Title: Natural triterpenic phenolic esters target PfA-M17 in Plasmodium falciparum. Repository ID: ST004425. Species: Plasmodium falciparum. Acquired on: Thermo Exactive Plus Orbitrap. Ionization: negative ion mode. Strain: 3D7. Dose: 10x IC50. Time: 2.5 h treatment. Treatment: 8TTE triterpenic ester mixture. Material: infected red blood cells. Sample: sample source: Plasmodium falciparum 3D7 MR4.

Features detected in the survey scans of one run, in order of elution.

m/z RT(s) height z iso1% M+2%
350.920 941 2.2e6 - - -
545.416 941 4.3e5 1 33 -
533.416 943 1.1e6 1 30 6
420.259 943 6.5e5 1 22 -
258.134 943 4.5e5 1 15 -
652.209 944 1.1e6 1 28 7
325.601 944 1.0e6 2 32 -
406.280 944 7.7e5 1 22 -
501.334 944 6.3e5 1 28 -
392.264 944 5.3e5 1 21 -
402.249 944 4.4e5 1 23 -
350.218 944 4.3e5 1 18 -
427.123 945 7.6e5 2 43 -
256.228 946 3.0e6 1 16 1
300.253 946 1.7e6 1 18 -
401.337 946 8.8e5 - - -
271.202 947 1.4e6 1 15 -
533.076 949 6.2e5 2 39 -
321.194 949 4.7e5 - - -
272.222 950 1.7e6 1 16 -
540.084 950 4.2e5 2 43 -
397.306 954 2.5e6 1 25 3
296.186 956 2.0e6 1 18 -
270.207 958 4.0e6 1 16 1
356.207 959 6.7e5 1 19 -
300.217 960 1.1e6 1 17 -
345.239 960 9.2e5 - - -
268.228 962 1.3e6 1 19 -
254.212 962 1.2e6 1 16 -
395.290 963 1.0e6 1 24 -
274.165 965 2.0e6 1 14 -
535.083 967 1.1e6 2 39 -
388.270 970 5.8e5 1 20 -
445.327 970 4.4e5 1 26 -
343.259 971 9.5e5 1 19 -
273.181 971 8.0e5 1 14 4
319.212 972 2.1e6 1 18 1
327.198 972 4.1e5 1 19 6
261.134 973 1.6e6 1 13 -
432.259 973 9.6e5 1 24 3
594.003 975 5.0e5 - - -
270.170 975 4.2e5 1 16 -
286.238 977 4.5e6 1 17 1
264.244 978 6.6e5 1 17 -
296.186 978 5.5e5 1 17 -
290.196 978 5.1e5 1 17 -
431.275 980 4.5e5 1 24 -
314.197 980 1.3e6 1 19 -
533.416 980 9.8e5 1 30 5
808.116 981 1.2e6 1 28 6
403.555 981 9.6e5 2 28 -
385.270 982 4.6e5 1 23 -
476.369 982 2.2e6 1 26 4
350.218 982 4.7e5 1 19 -
501.334 982 4.4e5 1 27 -
282.147 983 2.3e6 1 13 32
287.197 985 2.6e6 1 15 -
355.259 985 7.0e5 1 21 -
515.405 985 5.9e5 1 29 5
359.254 985 1.6e6 1 19 -
387.286 985 8.9e5 1 21 -
517.421 986 5.5e5 1 32 -
268.227 987 2.4e6 1 17 1
359.124 987 6.1e5 1 20 -
505.349 987 4.6e5 1 24 -
357.311 987 3.1e6 1 21 2
420.259 987 2.0e6 1 22 3
270.243 987 1.3e6 1 19 -
299.233 987 4.3e5 1 18 -
258.170 988 2.6e6 1 14 -
393.288 988 5.7e5 1 22 30
634.319 992 2.5e6 1 33 7
274.165 992 1.7e6 1 14 -
259.165 993 1.1e6 1 14 -
447.307 993 6.2e5 1 24 -
270.170 994 4.4e5 1 16 -
351.264 995 5.3e5 1 22 -
459.306 996 2.5e6 1 25 4
440.312 996 4.8e5 1 26 -
266.175 997 5.3e5 1 16 -
628.646 998 8.8e5 2 67 -
355.296 999 6.6e5 1 22 -
547.431 1001 2.5e6 1 33 6
272.186 1001 6.6e5 1 16 -
528.437 1001 6.3e5 1 31 5
302.196 1001 5.8e5 - - -
314.196 1002 1.4e6 1 18 -
289.165 1003 6.4e5 1 17 -
545.416 1004 6.3e5 1 29 -
285.254 1004 8.3e5 1 18 -
345.275 1005 4.5e5 1 24 -
343.259 1007 2.0e6 1 20 -
258.134 1007 5.1e5 1 13 -
432.180 1008 9.8e5 1 20 5
559.394 1011 6.8e5 1 33 6
533.415 1011 4.2e5 1 35 -
584.499 1012 4.9e5 1 33 -
601.514 1013 1.8e6 1 38 8
286.165 1014 8.0e5 1 16 -
544.431 1015 5.4e5 1 34 5
445.698 1015 2.2e6 2 46 -
459.379 1015 1.9e6 1 27 4
892.402 1015 1.0e6 1 45 13
401.337 1015 5.3e5 1 24 -
314.269 1016 5.2e5 1 21 -
261.133 1018 2.1e6 1 13 -
278.175 1018 8.1e5 1 17 -
530.424 1019 6.7e5 1 17 -
529.420 1020 2.1e6 - - -
387.285 1020 1.0e6 1 23 -
286.202 1020 4.8e5 1 16 -
284.187 1021 2.0e6 1 17 -
316.212 1021 1.6e6 1 18 -
499.410 1021 3.3e6 1 31 5
429.368 1021 2.9e6 1 26 3
264.136 1021 7.6e5 1 13 35
252.196 1022 6.6e5 1 18 -
513.389 1024 2.8e6 1 30 5
443.348 1024 1.1e6 - - -
531.400 1025 6.5e5 1 27 -
318.191 1026 4.4e5 1 16 9
250.180 1028 4.9e5 1 19 -
284.258 1029 7.8e5 1 20 -
258.134 1030 3.3e6 1 12 -
487.301 1030 4.4e5 1 23 -
397.306 1031 3.8e6 1 25 2
332.260 1031 9.0e5 - - -
497.395 1031 7.9e5 1 30 -
483.415 1031 1.1e6 1 29 5
300.217 1031 5.1e5 1 16 -
258.170 1033 7.8e5 1 16 -
302.160 1033 6.6e5 1 15 -
256.155 1034 1.2e6 1 16 -
368.183 1039 7.5e5 1 17 32
375.277 1039 4.6e5 1 22 -
332.207 1040 2.8e6 1 18 -
545.343 1040 2.8e6 1 31 6
339.301 1040 7.9e5 1 23 -
420.286 1040 4.3e5 1 26 -
427.280 1040 4.1e5 1 24 -
425.265 1041 1.8e6 1 24 3
371.254 1041 4.7e5 1 24 -
399.321 1042 2.6e6 1 26 -
441.296 1042 1.8e6 1 27 4
552.437 1042 1.4e6 1 33 -
459.306 1042 1.1e6 1 26 -
491.311 1042 9.7e5 1 35 6
529.011 1042 7.5e5 1 22 -
425.301 1042 6.5e5 1 25 -
278.175 1042 2.2e6 1 18 -
338.196 1042 1.3e6 1 20 -
496.374 1042 6.3e5 1 33 -
343.259 1043 1.8e6 1 20 -
271.238 1043 4.9e5 1 17 -
353.280 1044 3.1e6 1 22 2
422.301 1045 7.6e5 1 26 -
260.149 1046 1.4e6 1 14 -
296.186 1046 1.3e6 1 17 -
262.165 1046 4.6e5 1 14 -
428.312 1047 6.8e5 1 25 -
356.207 1048 5.0e5 1 20 -
480.416 1048 4.7e5 1 30 -
453.441 1048 4.6e5 1 31 -
274.201 1049 3.4e6 1 16 -
429.368 1049 9.7e5 1 26 -
302.232 1049 4.4e5 1 20 -
332.260 1049 1.8e6 1 17 4
485.431 1049 9.8e5 1 31 -
266.212 1049 7.5e5 1 19 -
457.400 1049 5.6e5 1 29 -
331.264 1049 4.3e5 - - -
499.410 1050 3.8e6 1 30 5
316.212 1050 2.3e6 1 18 -
264.136 1050 5.2e5 1 15 33
314.196 1051 2.3e6 1 17 -
299.269 1051 1.9e6 1 20 -
284.259 1051 1.2e6 1 17 -
359.290 1051 3.3e6 1 21 -
340.248 1052 6.1e5 1 19 -
284.186 1053 3.3e6 1 17 -
282.243 1053 1.6e6 1 18 -
526.421 1055 9.7e5 1 31 -
510.390 1055 4.7e5 - - -
441.332 1055 1.8e6 1 23 -
483.306 1055 8.4e5 1 26 -
543.400 1055 7.5e5 1 37 -
402.249 1055 5.4e5 1 23 -
564.436 1055 5.0e5 1 29 -
511.337 1055 4.2e5 1 26 -
527.405 1056 3.6e6 1 33 5
436.317 1056 2.1e6 1 26 4
474.325 1056 8.8e5 - - -
278.115 1056 7.4e5 1 15 33
272.186 1056 3.5e6 - - -
400.233 1056 7.5e5 1 24 -
452.312 1056 7.4e5 1 31 18
386.273 1056 4.4e5 - - -
288.162 1057 2.2e6 - - -
459.306 1057 2.0e6 1 25 4
475.277 1057 1.7e6 1 22 4
308.147 1057 1.5e6 1 16 -
424.090 1057 1.1e6 1 13 -
525.353 1057 9.4e5 1 27 -
262.121 1057 6.5e5 1 11 26
302.160 1057 5.5e5 1 19 -
454.326 1057 5.1e5 1 33 -
287.165 1057 4.4e5 - - -
473.322 1058 3.2e6 - - -
439.281 1058 1.7e6 1 23 -
522.353 1058 7.6e5 1 32 -
471.342 1058 7.2e5 1 27 -
372.901 1058 5.4e5 - - -
559.358 1058 4.3e5 1 31 -
413.349 1058 4.2e5 - - -
350.920 1058 2.3e6 - - -
385.270 1058 2.2e6 - - -
469.326 1058 9.1e5 1 26 12
442.280 1058 7.3e5 1 29 -
331.172 1058 7.1e5 1 9 -
386.254 1058 5.7e5 - - -
540.364 1058 4.8e5 1 33 -
484.338 1058 4.3e5 1 26 -
457.327 1059 2.1e6 1 25 -
425.301 1059 5.1e5 1 29 -
253.155 1059 8.1e5 1 13 -
306.191 1060 1.9e6 - - -
423.286 1060 9.6e5 1 26 -
286.165 1060 9.1e5 1 12 -
258.170 1060 9.1e5 1 17 -
566.452 1060 7.8e5 1 34 -
467.311 1060 4.8e5 1 25 -
636.494 1060 4.6e5 1 37 -
471.306 1060 4.2e6 1 29 3
358.259 1060 5.6e5 1 14 -
515.332 1060 5.3e5 1 27 -
526.385 1061 2.9e6 1 30 5
353.280 1062 2.2e6 1 21 -
270.207 1062 1.4e6 1 17 -
300.217 1062 1.0e6 1 17 -
460.291 1062 5.6e5 1 30 -
507.342 1062 3.1e6 1 31 4
469.363 1062 5.1e5 - - -
488.285 1063 2.3e6 1 26 4
385.306 1063 2.0e6 1 24 -
368.243 1064 7.1e5 1 19 -
515.296 1065 1.2e6 1 27 -
387.285 1065 6.2e5 - - -
332.170 1066 1.7e6 1 15 -
502.348 1066 1.3e6 1 28 -
264.160 1066 1.1e6 1 16 -
299.233 1066 7.9e5 1 20 -
324.181 1066 6.9e5 1 17 -
485.286 1066 6.3e5 1 28 -
460.254 1066 5.5e5 1 25 -
458.359 1066 5.4e5 1 26 -
446.238 1066 5.0e5 1 25 -
308.126 1066 4.1e6 1 14 32
399.322 1066 1.7e6 1 24 -
432.259 1066 9.4e5 1 26 -
271.154 1066 8.8e5 1 16 -
335.210 1066 5.9e5 1 17 33
398.309 1066 4.6e5 - - -
487.301 1066 4.1e5 1 24 -
339.301 1067 4.2e5 1 23 -
268.155 1068 8.8e5 1 15 -
517.312 1068 6.4e5 1 27 -
351.264 1069 1.8e6 1 21 -
282.207 1070 1.3e6 1 16 -
344.243 1070 5.6e5 1 22 -
343.259 1071 2.3e6 1 20 -
282.243 1071 1.2e6 1 18 -
270.134 1071 1.0e6 1 14 -
573.410 1072 1.8e6 1 32 7
260.149 1072 1.4e6 1 14 -
427.316 1072 7.4e5 1 26 -
353.280 1072 1.6e6 1 22 -
360.238 1072 1.2e6 1 21 -
581.452 1072 5.4e5 1 31 -
533.415 1073 1.7e6 1 31 -
529.420 1073 1.4e6 1 35 -
600.494 1073 1.4e6 1 33 -
547.431 1073 9.5e5 1 30 -
406.278 1073 7.5e5 1 15 46
601.514 1074 9.7e5 1 32 -
362.271 1074 5.1e5 - - -
571.358 1074 4.8e5 1 22 -
459.379 1074 4.5e5 1 29 -
347.279 1074 2.5e6 - - -
383.290 1074 8.7e5 1 23 -
545.415 1074 4.7e5 1 31 -
599.462 1075 1.1e6 1 28 -
384.238 1075 9.9e5 1 20 -
509.430 1075 6.3e5 1 32 -
266.175 1075 4.5e6 1 16 -
517.420 1075 4.3e6 1 30 6
258.170 1075 2.4e6 1 13 -
557.415 1075 2.3e6 1 34 7
585.519 1075 1.7e6 1 38 -
289.164 1075 1.2e6 1 14 -
301.212 1075 9.9e5 - - -
597.410 1075 9.4e5 1 38 -
344.207 1075 7.3e5 - - -
369.274 1075 6.8e5 - - -
284.292 1075 6.6e5 - - -
460.363 1075 5.5e5 - - -
511.410 1076 2.2e6 1 30 -
514.409 1076 1.8e6 1 28 -
390.283 1076 1.5e6 1 24 -
543.400 1076 9.6e5 1 29 -
526.457 1076 9.1e5 1 32 -
568.504 1076 6.8e5 - - -
583.467 1076 6.5e5 1 26 -
555.436 1076 6.3e5 1 32 -
483.306 1076 5.4e5 1 24 -
458.347 1076 5.3e5 1 30 -
541.348 1076 2.5e6 1 32 -
584.499 1076 1.7e6 1 36 -
531.436 1076 1.6e6 1 34 -
366.261 1076 1.2e6 - - -
389.286 1076 7.8e5 1 21 46
591.506 1076 7.6e5 1 30 -
499.410 1076 6.8e5 1 35 -
499.447 1076 5.7e5 - - -
458.274 1076 4.6e5 - - -
254.175 1076 4.6e5 - - -
285.252 1076 4.4e5 - - -
443.384 1077 2.6e6 1 28 -
514.457 1077 1.7e6 1 33 -
344.279 1077 8.6e5 - - -
304.175 1077 4.7e5 - - -
527.405 1077 3.2e6 1 35 5
255.123 1077 1.8e6 1 17 -
285.257 1077 1.1e6 - - -
653.556 1077 1.1e6 1 42 -
528.436 1077 7.1e5 1 28 -
326.232 1077 5.2e5 - - -
252.196 1077 4.2e5 - - -
497.431 1078 3.1e6 1 33 6
543.436 1078 1.9e6 1 27 -
289.211 1078 1.8e6 1 18 -
515.295 1078 8.3e5 1 28 -
541.384 1078 6.5e5 1 28 31
542.379 1078 6.2e5 1 32 -
320.235 1078 5.4e5 - - -
487.301 1078 4.8e5 1 31 -
411.321 1078 4.5e5 1 29 -
428.311 1079 4.6e6 1 24 3
527.441 1079 4.0e6 1 33 4
485.285 1079 3.1e6 1 24 -
542.452 1079 2.4e6 1 31 -
282.171 1079 1.3e6 1 15 -
492.415 1079 6.7e5 1 34 -
284.294 1079 5.8e5 - - -
499.337 1079 5.1e5 - - -
317.207 1079 3.7e6 1 17 -
318.191 1079 9.4e5 - - -
501.317 1079 7.3e5 1 27 -
489.317 1079 6.4e5 1 23 -
500.333 1079 5.9e5 - - -
353.048 1079 5.2e5 - - -
466.291 1080 4.0e6 1 26 4
553.457 1080 2.7e6 1 34 7
257.186 1080 1.9e6 1 18 -
485.358 1080 1.4e6 1 25 -
508.410 1080 1.3e6 1 32 -
511.337 1080 1.7e6 1 31 -
466.327 1080 1.2e6 1 25 -
511.373 1080 6.6e5 1 30 -
345.238 1080 5.0e5 - - -
268.191 1081 4.2e6 1 16 -
471.342 1081 2.8e6 1 28 -
328.212 1081 2.4e6 1 21 -
471.306 1081 3.5e6 1 27 -
457.327 1081 2.2e6 1 28 -
401.337 1081 1.3e6 1 25 -
356.243 1081 1.1e6 1 24 -
447.296 1081 6.0e5 1 26 -
387.285 1081 4.4e5 - - -
312.181 1082 4.4e6 1 17 -
264.136 1082 1.1e6 1 12 35
316.212 1082 3.5e6 1 20 -
452.312 1082 6.1e5 - - -
565.456 1083 2.6e6 1 33 -
388.269 1083 4.6e5 - - -
368.243 1083 4.4e5 - - -
301.176 1084 4.7e5 - - -
453.441 1085 5.7e5 1 26 -
496.346 1085 4.5e5 - - -
507.342 1085 3.5e6 1 30 4
450.297 1086 4.4e6 1 26 3
525.353 1086 2.6e6 1 30 5
469.290 1086 2.2e6 1 28 -
253.191 1086 1.6e6 1 13 -
399.358 1086 1.5e6 1 23 -
439.317 1086 1.5e6 1 29 -
526.385 1086 1.3e6 - - -
539.332 1086 8.7e5 1 33 -
513.353 1086 8.5e5 1 26 -
284.150 1086 8.0e5 1 15 -
459.306 1086 7.3e5 1 25 -
